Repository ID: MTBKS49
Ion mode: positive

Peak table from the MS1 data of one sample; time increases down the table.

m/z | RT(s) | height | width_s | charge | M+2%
239.233 | 904 | 5.2e1 | 6 | - | -
599.407 | 904 | 4.9e1 | 6 | - | -
265.253 | 904 | 3.8e1 | 4 | - | -
186.979 | 904 | 2.8e1 | 10 | - | -
138.979 | 905 | 8.0e1 | 35 | - | -
583.423 | 905 | 5.6e1 | 7 | - | -
801.467 | 905 | 4.8e1 | 15 | 1 | -
100.011 | 905 | 7.8e1 | 43 | - | -
975.540 | 905 | 4.1e1 | 8 | - | -
145.956 | 905 | 3.3e1 | 21 | - | -
191.996 | 905 | 3.0e1 | 10 | - | -
141.983 | 905 | 2.5e1 | 11 | - | -
189.998 | 906 | 6.9e1 | 8 | - | -
467.230 | 906 | 3.9e1 | 5 | - | -
668.251 | 906 | 2.7e1 | 4 | - | -
585.215 | 906 | 2.7e1 | 7 | - | -
403.149 | 906 | 2.4e1 | 3 | - | -
601.417 | 906 | 2.3e1 | 7 | - | -
615.395 | 906 | 4.8e1 | 9 | - | -
433.276 | 906 | 4.5e1 | 6 | - | -
467.239 | 906 | 4.5e1 | 6 | - | -
716.210 | 906 | 2.6e1 | 5 | - | -
432.258 | 907 | 6.7e1 | 9 | - | -
263.242 | 907 | 6.2e1 | 15 | - | -
633.412 | 907 | 5.2e1 | 3 | - | -
835.469 | 907 | 3.4e1 | 5 | - | -
684.215 | 907 | 3.1e1 | 6 | - | -
367.328 | 907 | 2.8e1 | 5 | - | -
331.278 | 908 | 8.0e1 | 6 | - | -
494.318 | 908 | 4.8e1 | 10 | - | -
897.523 | 908 | 4.5e1 | 9 | - | -
391.285 | 908 | 4.3e1 | 5 | - | -
528.158 | 908 | 2.4e1 | 6 | - | -
732.563 | 908 | 4.8e1 | 4 | - | -
745.460 | 908 | 4.1e1 | 6 | - | -
780.539 | 908 | 3.6e1 | 14 | - | -
480.306 | 908 | 3.6e1 | 6 | - | -
102.092 | 908 | 3.3e1 | 5 | - | -
381.235 | 908 | 2.8e1 | 4 | - | -
897.509 | 909 | 5.1e1 | 5 | - | -
585.204 | 909 | 3.2e1 | 20 | - | -
171.148 | 909 | 2.8e1 | 11 | - | -
758.560 | 909 | 6.3e1 | 7 | - | -
229.140 | 909 | 6.1e1 | 8 | - | -
314.276 | 909 | 4.6e1 | 3 | - | -
611.462 | 909 | 2.4e1 | 5 | - | -
701.434 | 909 | 2.4e1 | 3 | - | -
144.982 | 910 | 5.1e1 | 12 | - | -
473.250 | 910 | 3.7e1 | 8 | - | -
631.386 | 910 | 3.6e1 | 8 | - | -
835.458 | 910 | 2.9e1 | 3 | - | -
223.988 | 910 | 2.8e1 | 20 | - | -
689.263 | 910 | 2.6e1 | 3 | - | -
138.980 | 910 | 7.2e1 | 5 | - | -
615.406 | 910 | 6.4e1 | 12 | - | -
637.420 | 910 | 5.9e1 | 9 | - | -
616.412 | 910 | 5.1e1 | 13 | - | -
140.974 | 910 | 4.5e1 | 4 | - | -
733.563 | 910 | 3.5e1 | 8 | - | -
190.959 | 910 | 2.5e1 | 8 | - | -
433.273 | 911 | 3.8e1 | 11 | - | -
488.229 | 911 | 3.8e1 | 6 | - | -
619.428 | 911 | 3.0e1 | 4 | - | -
672.413 | 911 | 2.6e1 | 4 | - | -
494.324 | 911 | 4.8e1 | 9 | - | -
723.435 | 911 | 3.0e1 | 4 | - | -
572.478 | 911 | 2.3e1 | 4 | - | -
182.961 | 912 | 7.3e1 | 64 | - | -
617.419 | 912 | 6.8e1 | 13 | - | -
450.264 | 912 | 5.9e1 | 12 | - | -
671.283 | 912 | 5.7e1 | 9 | - | -
747.482 | 912 | 4.0e1 | 8 | - | -
829.513 | 912 | 3.5e1 | 5 | - | -
506.179 | 912 | 3.3e1 | 13 | - | -
601.431 | 912 | 3.2e1 | 3 | - | -
665.384 | 912 | 2.9e1 | 5 | - | -
282.218 | 912 | 2.8e1 | 5 | - | -
757.544 | 912 | 2.6e1 | 11 | - | -
898.516 | 912 | 2.3e1 | 6 | - | -
691.286 | 912 | 3.7e1 | 3 | - | -
657.289 | 912 | 3.6e1 | 3 | - | -
607.102 | 912 | 3.0e1 | 4 | - | -
649.413 | 912 | 2.8e1 | 16 | - | -
466.294 | 912 | 2.5e1 | 8 | - | -
432.256 | 913 | 7.2e1 | 9 | - | -
144.983 | 913 | 5.6e1 | 12 | - | -
785.494 | 913 | 3.9e1 | 4 | - | -
242.957 | 913 | 3.3e1 | 6 | - | -
632.401 | 913 | 3.1e1 | 14 | - | -
570.496 | 913 | 2.9e1 | 5 | - | -
702.480 | 913 | 2.8e1 | 5 | - | -
101.506 | 913 | 6.0e1 | 39 | - | -
583.419 | 913 | 5.6e1 | 9 | - | -
618.410 | 913 | 4.4e1 | 12 | - | -
228.195 | 913 | 3.6e1 | 7 | - | -
927.239 | 913 | 2.8e1 | 5 | 1 | -
585.217 | 913 | 2.5e1 | 4 | - | -
668.284 | 914 | 7.0e1 | 7 | - | -
599.398 | 914 | 6.6e1 | 6 | - | -
111.519 | 914 | 5.1e1 | 14 | - | -
897.515 | 914 | 4.4e1 | 6 | - | -
631.397 | 914 | 3.3e1 | 3 | - | -
112.517 | 914 | 3.2e1 | 11 | - | -
656.268 | 914 | 2.7e1 | 3 | - | -
102.090 | 914 | 2.3e1 | 2 | - | -
226.179 | 914 | 5.1e1 | 7 | - | -
228.191 | 914 | 4.1e1 | 8 | - | -
716.511 | 914 | 4.0e1 | 5 | - | -
113.014 | 914 | 2.9e1 | 24 | - | -
582.406 | 914 | 2.9e1 | 6 | - | -
973.546 | 914 | 2.8e1 | 6 | - | -
802.485 | 914 | 2.4e1 | 3 | - | -
624.275 | 915 | 8.4e1 | 3 | - | -
637.252 | 915 | 4.2e1 | 5 | - | -
277.271 | 915 | 3.8e1 | 3 | - | -
789.485 | 915 | 1.0e2 | 12 | - | -
775.511 | 915 | 5.3e1 | 10 | - | -
633.413 | 915 | 4.9e1 | 10 | - | -
732.553 | 915 | 4.7e1 | 18 | - | -
754.541 | 915 | 3.3e1 | 4 | - | -
791.493 | 915 | 2.8e1 | 11 | - | -
778.526 | 916 | 8.1e1 | 15 | - | -
450.266 | 916 | 6.8e1 | 21 | - | -
782.549 | 916 | 3.1e1 | 11 | - | -
783.458 | 916 | 8.6e1 | 4 | - | -
591.248 | 916 | 8.4e1 | 8 | - | -
769.559 | 916 | 8.2e1 | 18 | - | -
357.289 | 916 | 4.9e1 | 6 | - | -
581.411 | 916 | 4.3e1 | 8 | - | -
784.476 | 916 | 4.2e1 | 3 | - | -
627.271 | 916 | 3.7e1 | 7 | - | -
555.163 | 916 | 3.6e1 | 20 | - | -
544.185 | 916 | 2.8e1 | 8 | - | -
503.366 | 916 | 2.4e1 | 4 | - | -
625.263 | 917 | 9.2e1 | 8 | 1 | -
599.411 | 917 | 7.3e1 | 9 | - | -
705.424 | 917 | 6.6e1 | 19 | 1 | -
607.262 | 917 | 5.5e1 | 4 | - | -
790.501 | 917 | 5.1e1 | 6 | - | -
615.265 | 917 | 4.2e1 | 5 | - | -
653.264 | 917 | 4.0e1 | 6 | 1 | -
480.308 | 917 | 3.0e1 | 4 | - | -
641.261 | 917 | 8.8e1 | 6 | - | -
339.282 | 917 | 6.8e1 | 11 | - | -
659.267 | 917 | 5.5e1 | 5 | - | -
184.983 | 917 | 5.0e1 | 14 | - | -
740.510 | 917 | 3.5e1 | 14 | - | -
570.507 | 917 | 2.5e1 | 7 | - | -
657.255 | 918 | 8.6e1 | 7 | - | -
229.141 | 918 | 5.4e1 | 11 | - | -
609.266 | 918 | 5.3e1 | 7 | - | -
615.254 | 918 | 3.7e1 | 6 | 1 | -
714.503 | 918 | 3.3e1 | 4 | - | -
699.402 | 918 | 3.2e1 | 7 | - | -
638.281 | 918 | 2.4e1 | 4 | - | -
961.579 | 918 | 2.3e1 | 13 | - | -
643.264 | 918 | 5.2e1 | 7 | - | -
624.263 | 918 | 4.8e1 | 5 | - | -
270.279 | 918 | 4.8e1 | 6 | - | -
734.491 | 918 | 3.3e1 | 4 | - | -
656.263 | 918 | 2.6e1 | 3 | - | -
585.210 | 918 | 2.5e1 | 5 | - | -
828.532 | 919 | 8.0e1 | 7 | 1 | -
790.486 | 919 | 5.3e1 | 11 | - | -
488.222 | 919 | 5.1e1 | 22 | - | -
608.267 | 919 | 4.2e1 | 10 | - | -
145.956 | 919 | 3.4e1 | 6 | - | -
754.524 | 919 | 3.4e1 | 5 | - | -
784.488 | 919 | 3.1e1 | 4 | - | -
489.222 | 919 | 2.8e1 | 30 | - | -
631.240 | 919 | 2.4e1 | 5 | - | -
177.054 | 919 | 7.3e1 | 36 | - | -
607.272 | 919 | 6.7e1 | 6 | - | -
571.472 | 919 | 6.3e1 | 7 | - | -
611.289 | 919 | 5.3e1 | 5 | - | -
263.238 | 919 | 5.0e1 | 8 | - | -
897.529 | 919 | 4.9e1 | 6 | 1 | -
102.075 | 919 | 3.8e1 | 10 | - | -
759.574 | 919 | 3.6e1 | 3 | - | -
494.318 | 920 | 4.8e1 | 17 | - | -
585.222 | 920 | 2.7e1 | 5 | - | -
133.975 | 920 | 2.3e1 | 21 | - | -
808.468 | 920 | 4.8e1 | 6 | - | -
245.879 | 920 | 4.1e1 | 6 | - | -
403.146 | 920 | 3.8e1 | 8 | - | -
755.448 | 920 | 3.3e1 | 5 | - | -
789.477 | 921 | 8.9e1 | 4 | - | -
145.954 | 921 | 3.1e1 | 18 | - | -
506.184 | 921 | 2.9e1 | 10 | - | -
557.161 | 921 | 2.9e1 | 7 | - | -
715.190 | 921 | 4.4e1 | 21 | - | -
706.430 | 921 | 3.1e1 | 4 | - | -
796.572 | 922 | 3.5e1 | 5 | - | -
242.953 | 922 | 3.1e1 | 16 | - | -
583.430 | 922 | 1.0e2 | 8 | 1 | -
723.444 | 922 | 4.6e1 | 8 | - | -
831.467 | 922 | 3.1e1 | 6 | - | -
719.402 | 922 | 3.1e1 | 3 | - | -
637.283 | 922 | 2.6e1 | 5 | - | -
186.979 | 922 | 2.4e1 | 15 | - | -
282.274 | 923 | 9.2e1 | 10 | - | -
138.977 | 923 | 6.5e1 | 15 | - | -
810.532 | 923 | 5.7e1 | 3 | - | -
783.574 | 923 | 3.0e1 | 4 | - | -
716.195 | 923 | 2.5e1 | 16 | - | -
655.279 | 923 | 2.6e1 | 4 | - | -
146.979 | 923 | 2.5e1 | 3 | - | -
391.279 | 924 | 5.6e1 | 31 | - | -
801.455 | 924 | 4.7e1 | 6 | - | -
599.402 | 924 | 3.5e1 | 7 | - | -
730.520 | 924 | 2.4e1 | 7 | - | -
229.141 | 924 | 5.5e1 | 7 | - | -
507.174 | 924 | 4.1e1 | 6 | - | -
919.497 | 924 | 3.1e1 | 5 | - | -
961.592 | 924 | 2.7e1 | 5 | - | -
369.296 | 924 | 2.3e1 | 6 | - | -
244.186 | 925 | 5.9e1 | 7 | - | -
226.177 | 925 | 5.2e1 | 6 | - | -
415.314 | 925 | 3.2e1 | 6 | - | -
228.194 | 925 | 9.4e1 | 6 | - | -
783.463 | 925 | 5.2e1 | 5 | - | -
269.169 | 925 | 4.1e1 | 8 | - | -
898.521 | 925 | 2.3e1 | 4 | - | -
600.424 | 926 | 4.1e1 | 5 | - | -
339.273 | 926 | 2.7e1 | 3 | - | -
443.326 | 926 | 2.3e1 | 6 | - | -
240.263 | 926 | 2.6e1 | 3 | - | -
103.958 | 927 | 4.4e1 | 27 | - | -
413.310 | 927 | 2.8e1 | 7 | - | -
244.190 | 927 | 4.8e1 | 3 | - | -
102.071 | 927 | 3.2e1 | 9 | - | -
737.444 | 927 | 2.5e1 | 6 | - | -
927.250 | 927 | 2.4e1 | 8 | - | -
583.422 | 928 | 5.9e1 | 3 | - | -
756.540 | 928 | 5.9e1 | 8 | 1 | -
240.268 | 928 | 3.8e1 | 4 | - | -
263.238 | 929 | 3.7e1 | 5 | - | -
509.202 | 929 | 2.3e1 | 4 | - | -
101.965 | 929 | 2.7e1 | 12 | - | -
140.996 | 929 | 2.7e1 | 11 | - | -
190.957 | 929 | 2.6e1 | 9 | - | -
149.022 | 930 | 6.8e1 | 40 | - | -
796.584 | 930 | 3.5e1 | 6 | - | -
745.444 | 930 | 3.3e1 | 7 | - | -
555.156 | 930 | 3.0e1 | 7 | - | -
733.450 | 930 | 3.0e1 | 4 | - | -
707.457 | 930 | 2.7e1 | 4 | - | -
730.537 | 930 | 2.3e1 | 5 | - | -
229.139 | 930 | 5.7e1 | 5 | - | -
557.158 | 930 | 3.0e1 | 8 | - | -
961.579 | 930 | 2.8e1 | 6 | - | -
190.961 | 930 | 2.6e1 | 4 | - | -
284.907 | 930 | 2.6e1 | 13 | - | -
270.276 | 930 | 2.5e1 | 3 | - | -
334.305 | 930 | 2.3e1 | 9 | - | -
590.488 | 931 | 3.6e1 | 3 | - | -
533.339 | 931 | 3.4e1 | 30 | - | -
748.470 | 931 | 3.4e1 | 9 | - | -
488.218 | 931 | 3.1e1 | 4 | - | -
432.259 | 932 | 5.9e1 | 4 | - | -
262.251 | 932 | 4.8e1 | 5 | - | -
672.429 | 932 | 3.0e1 | 4 | - | -
589.476 | 932 | 8.0e1 | 16 | - | -
769.554 | 932 | 7.0e1 | 5 | - | -
789.474 | 932 | 7.0e1 | 14 | - | -
778.527 | 932 | 5.7e1 | 9 | - | -
650.415 | 932 | 5.5e1 | 9 | - | -
188.959 | 932 | 3.7e1 | 47 | - | -
747.457 | 932 | 3.6e1 | 7 | - | -
480.306 | 932 | 3.2e1 | 20 | - | -
754.528 | 932 | 3.1e1 | 5 | - | -
607.280 | 932 | 2.8e1 | 3 | - | -
401.286 | 932 | 2.8e1 | 7 | - | -
354.332 | 932 | 2.8e1 | 3 | - | -
505.185 | 933 | 6.4e1 | 8 | - | -
221.150 | 933 | 4.7e1 | 6 | - | -
105.954 | 933 | 2.4e1 | 16 | - | -
964.606 | 933 | 2.4e1 | 3 | - | -
789.487 | 933 | 6.8e1 | 3 | - | -
399.248 | 933 | 6.2e1 | 5 | - | -
758.563 | 933 | 6.1e1 | 7 | - | -
796.569 | 933 | 5.5e1 | 5 | - | -
316.200 | 933 | 5.5e1 | 8 | - | -
138.979 | 933 | 4.5e1 | 15 | - | -
715.196 | 933 | 3.7e1 | 7 | - | -
489.348 | 933 | 3.1e1 | 5 | - | -
291.188 | 933 | 3.0e1 | 3 | - | -
267.158 | 933 | 2.6e1 | 3 | - | -
139.989 | 933 | 2.5e1 | 9 | - | -
774.504 | 934 | 1.0e2 | 8 | - | -
434.280 | 934 | 2.3e1 | 4 | - | -
177.052 | 934 | 6.2e1 | 8 | - | -
343.224 | 934 | 4.5e1 | 6 | - | -
315.188 | 934 | 3.8e1 | 7 | - | -
651.410 | 934 | 3.5e1 | 2 | - | -
103.958 | 934 | 3.0e1 | 3 | - | -
763.441 | 934 | 2.9e1 | 3 | - | -
474.297 | 934 | 2.7e1 | 4 | - | -
182.128 | 934 | 2.4e1 | 3 | - | -
649.406 | 935 | 8.6e1 | 5 | - | -
451.278 | 935 | 8.2e1 | 7 | 1 | -
384.260 | 935 | 4.2e1 | 4 | - | -
184.985 | 935 | 4.1e1 | 20 | - | -
333.203 | 935 | 3.5e1 | 6 | - | -
666.398 | 935 | 3.4e1 | 6 | - | -
291.194 | 935 | 3.3e1 | 4 | - | -
140.986 | 935 | 3.2e1 | 4 | - | -
736.463 | 935 | 3.0e1 | 5 | - | -
734.446 | 935 | 2.8e1 | 4 | - | -
695.419 | 935 | 2.6e1 | 6 | - | -
653.253 | 935 | 2.6e1 | 8 | - | -
435.282 | 935 | 7.7e1 | 6 | 1 | -
381.239 | 935 | 7.2e1 | 6 | - | -
631.390 | 935 | 5.8e1 | 11 | - | -
382.245 | 935 | 4.2e1 | 5 | - | -
318.205 | 935 | 3.6e1 | 6 | - | -
743.495 | 935 | 3.5e1 | 5 | - | -
170.095 | 935 | 3.0e1 | 18 | - | -
681.397 | 935 | 2.6e1 | 6 | - | -
417.731 | 935 | 2.5e1 | 3 | - | -
384.331 | 936 | 6.6e1 | 11 | - | -
726.447 | 936 | 5.8e1 | 5 | - | -
632.402 | 936 | 5.6e1 | 8 | - | -
778.542 | 936 | 4.4e1 | 3 | - | -
648.409 | 936 | 3.2e1 | 7 | - | -
669.274 | 936 | 2.7e1 | 5 | - | -
467.274 | 936 | 5.1e1 | 6 | - | -
675.444 | 936 | 4.1e1 | 7 | - | -
701.411 | 936 | 2.5e1 | 5 | - | -
667.408 | 936 | 2.4e1 | 3 | - | -
964.612 | 937 | 3.5e1 | 4 | - | -
245.879 | 937 | 2.4e1 | 4 | - | -
571.444 | 937 | 4.8e1 | 9 | - | -
762.493 | 937 | 3.9e1 | 4 | - | -
765.451 | 937 | 3.8e1 | 14 | - | -
755.453 | 937 | 3.4e1 | 5 | - | -
729.431 | 937 | 3.0e1 | 5 | - | -
767.452 | 938 | 5.6e1 | 4 | - | -
822.606 | 938 | 5.5e1 | 9 | - | -
335.255 | 938 | 3.9e1 | 11 | - | -
692.410 | 938 | 3.6e1 | 7 | - | -
779.533 | 938 | 2.6e1 | 5 | - | -
684.203 | 938 | 2.6e1 | 3 | - | -
693.410 | 938 | 8.1e1 | 5 | - | -
725.405 | 938 | 6.6e1 | 13 | - | -
963.598 | 938 | 5.6e1 | 15 | - | -
243.882 | 938 | 4.8e1 | 7 | - | -
433.285 | 938 | 4.5e1 | 4 | - | -
338.341 | 938 | 3.9e1 | 3 | - | -
529.383 | 938 | 3.8e1 | 5 | 1 | -
781.438 | 938 | 2.9e1 | 8 | - | -
489.357 | 938 | 2.9e1 | 6 | - | -
674.434 | 939 | 6.4e1 | 11 | - | -
760.500 | 939 | 5.2e1 | 6 | - | -
229.140 | 939 | 5.1e1 | 39 | - | -
883.453 | 939 | 4.3e1 | 8 | - | -
715.190 | 939 | 3.5e1 | 6 | - | -
572.441 | 939 | 2.6e1 | 4 | - | -
734.572 | 939 | 2.5e1 | 6 | - | -
673.428 | 939 | 2.3e1 | 4 | - | -
733.450 | 939 | 8.6e1 | 12 | - | -
597.480 | 939 | 5.4e1 | 12 | - | -
808.587 | 939 | 3.4e1 | 5 | 1 | -
190.956 | 939 | 3.3e1 | 10 | - | -
365.316 | 940 | 1.0e2 | 11 | - | -
796.574 | 940 | 1.0e2 | 12 | - | -
714.469 | 940 | 7.2e1 | 29 | 1 | -
691.400 | 940 | 7.0e1 | 5 | - | -
720.450 | 940 | 4.4e1 | 9 | - | -
639.290 | 940 | 3.6e1 | 6 | - | -
689.440 | 940 | 2.4e1 | 4 | - | -
727.429 | 940 | 1.0e2 | 10 | - | -
733.441 | 940 | 8.5e1 | 8 | - | -
802.528 | 940 | 6.6e1 | 8 | - | -
622.278 | 940 | 5.9e1 | 5 | - | -
747.427 | 940 | 5.1e1 | 3 | - | -
489.348 | 940 | 4.1e1 | 6 | - | -
688.445 | 940 | 4.1e1 | 5 | - | -
589.462 | 940 | 3.2e1 | 4 | - | -
491.371 | 940 | 2.7e1 | 7 | - | -
728.465 | 941 | 6.6e1 | 6 | - | -
784.557 | 941 | 4.9e1 | 4 | - | -
417.231 | 941 | 4.1e1 | 4 | 2 | -
675.434 | 941 | 3.6e1 | 6 | - | -
533.348 | 941 | 2.8e1 | 6 | - | -
742.511 | 941 | 2.6e1 | 6 | - | -
182.961 | 941 | 5.0e1 | 16 | - | -
761.469 | 941 | 2.7e1 | 6 | - | -
701.425 | 941 | 2.7e1 | 7 | - | -
807.486 | 942 | 4.5e1 | 9 | - | -
705.438 | 942 | 3.1e1 | 8 | - | -
279.155 | 942 | 2.3e1 | 8 | - | -
607.291 | 942 | 4.2e1 | 17 | - | -
723.461 | 942 | 3.7e1 | 4 | - | -
686.442 | 942 | 3.0e1 | 7 | - | -
674.430 | 943 | 6.0e1 | 4 | - | -
778.517 | 943 | 3.2e1 | 6 | - | -
760.480 | 943 | 3.1e1 | 4 | - | -
245.879 | 943 | 2.6e1 | 11 | - | -
182.192 | 943 | 2.5e1 | 7 | - | -
